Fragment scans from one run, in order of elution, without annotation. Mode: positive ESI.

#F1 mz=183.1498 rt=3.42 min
major: m/z 183.1511 167.1109 165.1304 159.9703 157.1342 156.1387 151.1346 141.9643 131.9734 113.9643 106.9408 100.0732 97.9704 89.9351 82.9481
minor: m/z 156.2011

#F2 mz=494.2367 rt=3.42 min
major: m/z 492.2470 476.2671 456.2733 454.6569 443.1209 333.1510 315.1640 313.0804 310.1549 293.3530 291.0287 279.1419 238.0988 230.1630 226.1125 211.0743 197.0599 187.1118 185.0806 169.0468 165.0869 163.0347 155.0850 154.0618 151.0711 151.0402 91.0546 81.0311

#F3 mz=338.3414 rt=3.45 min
major: m/z 336.1911 324.9078 321.2061 303.1266 298.2558 293.1487 283.1704 267.1882 263.0935 254.0505 223.1153 219.1393 210.0164 209.1818 207.0968 171.1153 164.0846 162.0917 133.0970 127.1515 107.0847 99.0437 95.0837

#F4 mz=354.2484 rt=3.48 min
major: m/z 354.2471 338.3346 337.2217 337.1649 319.1961 303.1368 295.2079 253.1607 235.1766 217.0811 184.0757 177.1088 173.1150 161.1187 159.1138 148.1071 147.1037 131.0750 103.0752
minor: m/z 339.3476 339.1389 275.2382 263.0675 239.1120 133.0863 129.0956 89.0596 85.0616

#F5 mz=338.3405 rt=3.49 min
major: m/z 338.3439 336.1873 323.1256 293.1247 292.1555 279.1038 277.1809 263.1126 263.0869 254.2500 251.0933 249.0970 240.2322 229.2469 224.1050 221.0817 195.2500 193.1197 193.0589 185.1047 167.1365 147.0976 128.1037 123.0779 117.0898 109.1018 103.0740 98.1042

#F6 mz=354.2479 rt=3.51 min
major: m/z 354.2472 337.2255 173.1169 147.1003 103.0748
minor: m/z 352.1739 339.1798 338.0123 337.0371 321.3275 309.0458 273.1480 261.0787 261.0466 237.1487 235.1552 213.1131 191.1248 177.1102 171.0996 155.1418 139.0494 137.0919 133.0809 133.0649 104.0808 101.0580 89.0586

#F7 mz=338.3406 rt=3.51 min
major: m/z 336.2530 336.1837 317.9543 291.1161 287.1584 261.0594 247.1055 241.0772 233.0460 203.0231 184.1324 132.9892 129.0963 128.1015 111.1190 109.0748 103.0804 97.1006 97.0242 94.0706 89.0624
minor: m/z 245.0380 157.0767

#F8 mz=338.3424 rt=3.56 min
major: m/z 338.3455 322.2044 321.3201 319.1856 303.1992 290.6827 265.2550 263.0386 239.9551 225.1599 221.1508 212.2029 205.1987 198.8751 189.1129 177.1274 163.1183 155.1122 151.0490 136.0859 121.0989 118.9168 110.1029 95.0857
minor: m/z 275.0273 247.2494 203.0996 127.1313

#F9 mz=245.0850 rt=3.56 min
major: m/z 245.0851 230.0845 210.9220 209.1530 181.1236 181.0612 181.0364 173.1418 163.0269 159.1239 159.0963 159.0635
minor: m/z 236.1457 229.1326 226.1842 191.1386 145.0147

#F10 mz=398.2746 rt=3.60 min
major: m/z 398.2755 147.1010 103.0746
minor: m/z 394.2284 386.6786 381.3262 381.2518 353.1737 343.1889 338.3356 324.2308 319.1500 266.7756 219.1539 217.1405 209.1214 191.1317 177.1101 174.1205 173.1181 171.0788 133.0831 129.0939 104.0792 103.0058 99.0437 87.0438 85.0634

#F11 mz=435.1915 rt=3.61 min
major: m/z 435.1914 419.3324 417.1821 401.2019 389.1414 375.1736 357.0554 350.1920 321.2701 269.0859 267.1233 261.1298 232.1304 231.1133 205.0847 157.0842 139.0751 133.0605 121.0390 108.0578 107.0466
minor: m/z 433.1632 338.7839 307.1685 235.0929 173.1312 112.9877 97.0653

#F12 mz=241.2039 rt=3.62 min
major: m/z 241.2050 226.0496 205.7743 199.0798
minor: m/z 223.1211 223.0202 220.0230 189.1293 179.0294 177.0956 163.1183 151.9886 149.1614 147.1193 140.1439 124.9553 123.1159 119.0838

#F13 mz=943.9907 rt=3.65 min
major: m/z 943.9865 940.5543 911.3798 800.9650 785.2893 670.2592 665.4506 628.0583 601.2390 588.1018 571.2839 511.3052 474.8885 469.1659 409.1813 331.1294 317.1682 291.1237 285.1041 272.0913 271.2067 259.1041 247.0714 132.9893
minor: m/z 649.1569 449.2475 444.9977 123.0781

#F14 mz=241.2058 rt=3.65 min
major: m/z 241.2045 223.1154 212.0699 195.1169 185.1022 159.0764 109.1019
minor: m/z 225.1570 197.1157

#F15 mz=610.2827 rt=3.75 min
major: m/z 595.3355 561.9607 556.8123 512.6047 404.2698 395.1961 391.0928 377.1877 323.1578 307.1059 302.1685 299.1354 295.1055 283.1503 281.1534 280.9035 263.0676 249.1441 237.1456 225.0972 220.0967 212.0755 211.0663 184.1162 181.0540 171.0944 133.0511 115.0339

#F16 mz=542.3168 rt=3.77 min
major: m/z 542.3160 526.2933 329.1497 217.1102 199.1106 174.0847 173.0847 155.0713 89.0586
minor: m/z 437.2440 408.8513 350.1771 331.1942 318.1847 306.1555 305.1685 261.1310 226.1781 207.1339 201.1128 177.1141 157.0867 155.0082 124.0945 122.0853 111.0457 93.0688 87.0422

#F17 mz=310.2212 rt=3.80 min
major: m/z 308.2233 293.1843 291.2101 290.2119 273.1612 263.2192 262.2107 242.9142 231.1411 182.9151 162.0714 150.0963 103.0738
minor: m/z 302.1098 294.2763 289.0649 275.1295 261.1334 259.1679 228.2908 211.0721 209.1128 179.1252 159.0713 149.0983 147.1009 105.9889 81.0275

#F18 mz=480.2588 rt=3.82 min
major: m/z 473.2912 463.2724 458.1606 445.1989 425.1495 362.1637 349.1848 312.0378 305.9575 303.1578 295.1057 284.1717 283.1699 272.1536 243.1467 211.1307 211.0809 199.0911 195.1501 192.0825 189.1294 177.1142 155.0974 148.0806 133.0849 119.9423 107.0527 93.0727

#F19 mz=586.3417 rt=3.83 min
major: m/z 586.3449 571.7202 569.3198 347.1743 261.1338 217.1090 173.0817 155.0696
minor: m/z 584.3369 584.1936 551.2817 525.2939 519.2562 449.4707 427.2056 361.1316 305.2034 289.1563 269.0274 243.0723 227.1300 208.0993 205.1219 193.0812 156.0768 138.0620 137.0617 136.0442

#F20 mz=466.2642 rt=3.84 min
major: m/z 459.1014 450.2212 447.2692 430.2556 414.2110 373.1910 350.8957 323.1401 293.1147 276.9726 275.2021 262.1335 252.1057 250.1556 245.1337 243.1219 242.1094 238.1356 236.0786 217.1340 189.1321 189.1130 183.0981 167.0724 135.0814 125.0976 99.0418 92.9442

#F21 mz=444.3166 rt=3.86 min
major: m/z 444.3171 427.2942 393.2628
minor: m/z 428.3036 411.2084 409.2478 391.2542 390.2050 385.2182 360.2217 338.1075 329.0886 310.1618 308.7560 256.9995 235.1600 227.1180 221.1180 197.0877 184.1001 172.1257 159.0813 149.0935 147.0990 146.1036 139.1104 134.0897 89.0592

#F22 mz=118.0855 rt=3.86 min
major: m/z 118.0849
minor: m/z 118.2393 118.0318

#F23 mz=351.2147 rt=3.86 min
major: m/z 351.2162 349.1939 315.1109 307.1826 283.1738 184.0704 174.1582 131.0865 123.0427 109.0707 101.0600 85.0672
minor: m/z 334.3712 322.1795 310.9921 300.0816 297.1273 265.1709 239.1060 233.0947 226.1125 191.1139 179.0827 173.0973 169.0955 137.0198 129.0641 85.0818

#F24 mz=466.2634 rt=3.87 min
major: m/z 463.2766 463.2338 441.1520 434.2150 431.2245 429.2583 413.2163 405.2178 403.8384 402.2420 354.2027 327.1944 306.9214 297.0211 288.1488 245.1813 245.1343 242.1032 227.1277 221.0829 191.1386 189.1157 176.7942 151.0368 149.0959 143.0655 125.0998 119.0860

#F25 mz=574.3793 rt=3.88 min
major: m/z 574.3788
minor: m/z 571.2972 533.0588 531.5140 405.1098 369.2077 360.1085 353.1970 323.9948 321.2418 293.1997 287.1619 255.0623 225.1211 223.1539 217.0461 178.1210 173.1243 162.0690 153.0862 133.0860 129.0925 117.0964 103.0779 103.0280 99.0477 95.0489 93.0324

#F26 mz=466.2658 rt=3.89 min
major: m/z 449.3021 447.2103 432.2330 431.2285 430.2804 430.2050 429.2181 385.1558 375.2099 340.2163 338.3378 323.1766 316.9698 313.1237 300.2814 269.1382 259.0912 249.1881 245.1383 241.1576 234.1125 227.1262 209.0812 189.1125 187.0900 169.0878 163.1108 139.0705

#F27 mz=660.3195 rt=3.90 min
major: m/z 660.3181 473.1974
minor: m/z 658.3745 628.1373 586.2466 582.3112 530.2541 512.2535 479.2692 475.2197 455.3094 404.2777 384.1262 381.1204 375.1172 355.0185 344.1802 335.1784 316.1278 314.1527 210.1056 209.0846 192.1099 181.0459 177.0532 161.0934 133.0993 105.0699

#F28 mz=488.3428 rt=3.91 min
major: m/z 488.3409
minor: m/z 486.2182 473.2389 473.1654 471.3145 471.2560 453.2122 452.2731 452.2266 435.2841 433.2625 371.2194 357.2056 313.2291 283.0933 280.0744 263.1900 259.0558 253.0754 245.0940 238.1446 219.1584 201.0818 140.0662 131.1046 108.0867 96.9185 85.0194

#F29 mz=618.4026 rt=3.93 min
major: m/z 618.4032
minor: m/z 599.2365 586.2512 584.6927 539.6509 503.2453 499.1242 477.1736 410.1182 371.1465 357.2506 349.2253 301.1187 249.1534 224.1288 217.1221 213.1275 195.1055 192.0768 190.1064 173.1160 163.1080 157.0841 148.0998 118.0900 103.0736 89.0583 85.0726

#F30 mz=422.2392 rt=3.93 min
major: m/z 405.2235 388.2052 387.1974 385.1827 370.1935 364.1938 327.2013 299.1006 273.0789 243.1217 234.1853 231.1213 217.1063 214.1241 213.1119 190.0626 175.1353 175.1011 167.0670 157.0841 140.1015 111.0540 110.0695 109.0686
minor: m/z 313.2043 206.0937 167.1084 157.0293

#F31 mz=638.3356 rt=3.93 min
major: m/z 635.2971 620.3245 604.7480 602.2573 573.3416 561.3290 504.3340 444.1546 427.1887 419.1653 413.1351 405.2614 364.2204 340.3993 338.1035 298.1182 297.1647 290.1845 233.0945 208.1192 206.1422 188.1408 184.0972 179.0745 173.0841 159.0862 155.0749 153.0836

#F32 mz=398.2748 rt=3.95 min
major: m/z 398.2739 365.2435 147.1002 103.0740
minor: m/z 396.0302 381.2279 363.2665 361.1389 353.1370 347.2296 342.0996 341.2141 323.2721 281.1433 279.1968 269.0695 237.1180 235.1477 221.1182 217.0753 175.0407 155.0700 139.0400 117.0576 111.0771 104.0799 87.0774 84.0817

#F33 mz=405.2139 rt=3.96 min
major: m/z 403.2870 403.2307 387.2017 386.2315 385.2234 371.2079 350.2068 347.1518 283.1000 279.2366 264.9247 255.1225 245.1425 243.2023 243.1223 231.1168 227.1254 217.1397 217.1036 213.1189 210.1056 205.2014 195.1000 190.1147 149.0958 119.0837 111.0792 81.0668

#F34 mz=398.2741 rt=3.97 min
major: m/z 398.2755 147.1025 103.0748
minor: m/z 386.8271 383.2286 378.2656 366.2027 365.1909 355.2059 350.0952 339.1499 328.7963 304.9115 297.1992 295.1772 265.1546 263.1030 203.0627 193.1556 191.1220 177.1114 165.0894 137.0989 137.0058 125.0953 112.0745 102.9977 100.0771

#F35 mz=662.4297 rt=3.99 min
major: m/z 662.4346 659.2185 609.4014 609.0825 594.8747 555.2981 543.6207 491.1225 449.1923 421.1907 417.1411 413.2444 383.1956 372.1201 369.1960 355.2134 336.7014 326.2133 250.1554 209.0844 203.1279 201.1241 190.9737 181.0486 177.0559 163.0751 129.0883 95.0469

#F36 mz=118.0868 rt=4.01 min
major: m/z 118.0854 117.9454

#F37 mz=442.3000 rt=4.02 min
major: m/z 442.3004 147.0991 103.0747
minor: m/z 440.2672 427.2959 423.1024 407.2105 406.2429 383.1803 369.2268 312.0658 307.1896 295.1705 255.1766 217.1428 213.1161 198.9620 191.1276 176.0443 165.0880 154.0963 134.0943 131.1047 125.0598 118.0880 104.0800 95.0497 86.0620

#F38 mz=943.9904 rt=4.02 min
major: m/z 943.9999 906.3272 836.3412 773.2026 758.1143 741.7014 733.4734 688.2523 622.1633 581.2502 565.1558 501.1520 493.1779 475.1570 469.1656 441.1311 429.1183 399.1739 397.1311 371.1029 332.1284 323.1472 313.1096 245.0413 236.0602 233.0825 225.0764 209.0812

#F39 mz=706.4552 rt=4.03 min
major: m/z 706.4483 649.3694 649.0604 647.9214 616.9924 615.0583 613.0731 584.3857 569.3697 548.1682 475.2523 463.2680 413.2082 395.0895 371.1469 358.2737 358.1570 354.0306 344.1288 284.1012 274.1511 203.0629 192.0742 184.1163 183.1034 153.0936 135.0767 107.0456

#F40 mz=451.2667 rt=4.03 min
major: m/z 449.2772 449.2094 431.2407 411.0692 393.2328 392.2103 387.2145 381.2177 375.2098 372.9030 350.0992 349.1959 295.1910 275.2087 267.1544 251.1609 246.1429 227.1300 217.1446 210.1317 209.0755 173.1183 171.0867 159.1014 145.0506 135.0767 131.0842 78.9721

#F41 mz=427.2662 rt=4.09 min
major: m/z 427.2696 202.1093 183.1007
minor: m/z 425.2800 425.2354 417.2833 410.2192 409.2132 395.1606 391.2069 377.2109 353.2305 339.1390 319.1856 247.1181 243.1497 225.1509 221.1449 221.0888 211.0952 199.1611 165.0664 158.1099 149.0619 125.0971 109.1019 103.0724 101.0001

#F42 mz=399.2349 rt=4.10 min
major: m/z 397.2162 383.2036 382.1730 379.1826 349.2367 341.2473 331.2051 280.2675 268.1541 252.1497 247.7435 245.1439 233.0552 227.1239 223.1360 213.1161 195.0640 181.0834 175.0723 173.0921 163.0726 127.0798 119.0881 114.0871 109.0645 103.0744 97.0634 95.0837

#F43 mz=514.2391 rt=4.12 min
major: m/z 511.2825 499.2136 497.2075 481.7228 453.1871 451.2214 365.1547 356.2034 339.1940 325.1408 323.1811 291.1033 281.1177 263.0984 219.0792 217.1065 207.1683 175.0829 156.0719 155.0693 117.0921 107.0765
minor: m/z 343.8855 273.1521 223.1377 173.0797 164.1101 122.0985

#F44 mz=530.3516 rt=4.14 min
major: m/z 530.3508
minor: m/z 515.3226 490.1454 427.2344 425.5226 417.1454 399.1780 385.2651 377.2304 299.0872 293.1351 290.1815 266.1949 217.0930 209.1359 199.1191 196.0565 191.1277 187.9202 185.1238 167.0724 147.0998 144.1041 139.1128 133.0878 123.0472 117.0921 103.0764

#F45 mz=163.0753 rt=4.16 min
major: m/z 163.0772 148.8436 139.9841 126.0042 105.0331 84.9602
minor: m/z 142.0425 105.1332

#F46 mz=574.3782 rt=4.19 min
major: m/z 574.3752 539.6237 534.1929 490.1584 425.1535 419.1209 337.2015 188.1028 177.1089 166.0640 161.1213 147.1002 113.0617 104.0820 103.0734 96.0808
minor: m/z 532.3383 486.1703 463.1909 441.1979 373.1679 361.1315 349.2070 228.1137 221.1125 191.0672 95.0508 89.0587

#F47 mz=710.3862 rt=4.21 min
major: m/z 279.1955 278.1901 233.1347
minor: m/z 695.2532 667.1384 598.1377 479.2868 465.0882 452.1931 451.7451 362.2279 323.0865 305.1859 280.2014 268.0923 267.1817 259.1487 255.0623 234.1349 222.1187 221.7869 211.1039 162.1575 159.1164 138.0619 101.0600 93.0362 91.0546

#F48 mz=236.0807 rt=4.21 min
major: m/z 236.0816 214.0861 181.0620 172.0579 163.0346 155.0666 137.0524 127.0794
minor: m/z 229.0875 220.0614 219.1540 213.1422 203.0515 177.1565 174.8436 155.1493 133.0535 119.0838 113.0596 105.9623

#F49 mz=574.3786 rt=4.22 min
major: m/z 574.3795 561.2777 557.2770 542.3101 540.3582 519.3037 464.3126 444.9723 409.1288 365.1318 357.1570 355.1573 347.1927 305.0956 287.1181 266.0586 255.1861 229.1086 225.1420 208.0735 206.0881 168.1095 167.1469 155.0627 142.0970 133.0833 117.1093 101.0740

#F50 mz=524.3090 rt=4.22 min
major: m/z 514.8081 495.5160 489.2624 488.2502 456.1882 455.1932 433.2875 432.4810 353.1932 326.1488 317.1517 307.1861 293.0874 245.1414 237.0814 227.1254 222.1275 213.1190 210.0942 205.2044 195.9479 190.1093 153.0025 143.0892 142.0946 125.1003 123.1199 83.0477

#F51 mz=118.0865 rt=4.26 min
major: m/z 118.0866 98.0629

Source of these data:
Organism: Homo sapiens
Acquired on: maXis
Time: week 5.5
Clinical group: healthy
Material: skin swab, Face
Treatment: common beauty products applied
Method: C18 positive ESI, maXis Q-TOF
Project: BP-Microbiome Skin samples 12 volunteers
